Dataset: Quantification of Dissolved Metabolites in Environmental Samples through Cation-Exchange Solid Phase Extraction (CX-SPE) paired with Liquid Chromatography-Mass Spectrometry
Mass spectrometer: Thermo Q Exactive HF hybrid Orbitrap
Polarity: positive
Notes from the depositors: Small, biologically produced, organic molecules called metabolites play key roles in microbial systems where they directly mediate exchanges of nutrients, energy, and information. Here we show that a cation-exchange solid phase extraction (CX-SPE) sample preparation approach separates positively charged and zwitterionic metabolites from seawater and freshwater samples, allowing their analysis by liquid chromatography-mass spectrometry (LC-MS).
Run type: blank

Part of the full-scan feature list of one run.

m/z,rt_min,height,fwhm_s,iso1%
97.065,0.07,2.1e5,9,-
228.105,0.07,1.6e5,6,-
84.056,0.09,1.9e7,4,-
85.040,0.09,1.5e7,4,-
123.079,0.09,1.3e7,7,-
124.087,0.09,1.1e7,5,-
81.045,0.09,4.5e6,4,-
126.067,0.09,3.1e6,3,-
66.035,0.09,3.0e6,3,-
120.056,0.09,2.5e6,5,-
107.061,0.09,2.0e6,4,-
149.082,0.09,8.1e5,4,-
99.056,0.09,6.6e5,4,-
112.064,0.09,5.2e5,5,-
112.051,0.09,4.6e5,4,-
100.040,0.09,3.5e5,4,-
97.040,0.09,2.9e5,5,-
95.025,0.09,2.2e5,3,-
140.082,0.09,2.1e5,4,-
95.036,0.09,1.8e5,3,-
98.072,0.10,3.9e5,5,-
74.097,0.12,4.5e7,3,-
88.076,0.12,4.9e6,3,-
72.082,0.12,3.8e6,6,5
115.123,0.12,1.3e6,3,-
102.092,0.12,1.1e6,44,-
114.092,0.12,1.1e6,3,-
98.097,0.12,4.1e5,4,-
67.042,0.12,2.9e5,4,-
117.066,0.12,1.9e5,5,-
69.045,0.12,1.8e5,8,-
123.056,0.12,1.5e5,7,-
89.035,0.12,1.1e5,5,-
118.066,0.14,1.7e6,15,-
428.276,0.14,6.8e5,10,-
101.071,0.14,6.3e5,22,-
61.040,0.14,3.5e5,7,-
113.071,0.14,2.8e5,17,-
223.097,0.14,2.5e5,23,-
153.090,0.14,2.1e5,11,-
296.046,0.15,2.2e6,15,4
270.149,0.15,1.7e6,75,-
149.024,0.15,1.2e6,32,9
177.055,0.15,3.4e5,18,11
87.056,0.15,3.2e5,168,-
341.104,0.15,2.9e5,11,-
269.035,0.15,2.8e5,9,-
256.133,0.15,2.2e5,6,-
285.181,0.15,1.5e5,14,17
257.154,0.17,4.4e5,9,-
194.085,0.17,3.1e5,76,-
441.271,0.18,2.1e5,82,31
336.181,0.18,1.1e5,132,17
309.041,0.20,3.4e6,76,4
93.022,0.20,1.0e6,28,-
354.099,0.20,7.0e5,56,6
104.071,0.20,2.8e5,11,-
271.152,0.20,1.6e5,65,-
91.030,0.23,2.3e5,10,-
89.108,0.28,1.3e5,63,-
60.045,0.30,3.0e5,6,-
128.954,0.36,2.2e5,79,-
212.033,0.36,1.3e5,81,-
272.970,0.38,1.6e5,407,-
60.045,0.49,3.1e5,14,-
62.983,0.58,1.4e5,113,-
91.030,0.61,2.9e5,186,-
105.045,0.63,1.3e5,10,-
367.095,0.77,8.0e6,81,-
93.041,0.79,1.5e5,44,-
105.045,0.79,1.2e5,7,-
60.045,0.87,3.8e5,21,-
429.017,0.90,1.7e5,74,-
368.099,0.91,4.9e5,81,-
340.084,0.91,1.7e5,80,-
92.038,0.93,2.7e6,731,-
104.071,0.94,2.6e5,42,-
125.083,0.96,4.8e5,120,-
411.990,0.96,1.7e5,74,-
72.082,1.01,6.8e5,31,-
445.166,1.26,5.1e5,70,-
336.196,1.37,4.4e5,9,27
721.508,1.38,2.0e5,9,53
440.154,1.41,3.5e5,8,24
328.101,1.46,3.2e6,9,18
386.154,1.46,3.3e5,7,24
247.133,1.46,1.7e5,7,-
341.186,1.48,3.6e5,7,25
473.266,1.48,3.3e5,13,29
432.239,1.48,1.4e5,15,-
415.212,1.48,1.2e5,21,-
460.270,1.48,1.1e5,15,38
283.133,1.49,9.6e5,7,20
265.123,1.49,8.4e5,8,20
328.191,1.49,7.1e5,7,22
227.103,1.49,2.8e5,7,-
341.219,1.49,2.1e5,7,-
233.118,1.49,1.4e5,18,-
280.134,1.51,1.5e6,7,19
237.128,1.51,7.6e5,7,19
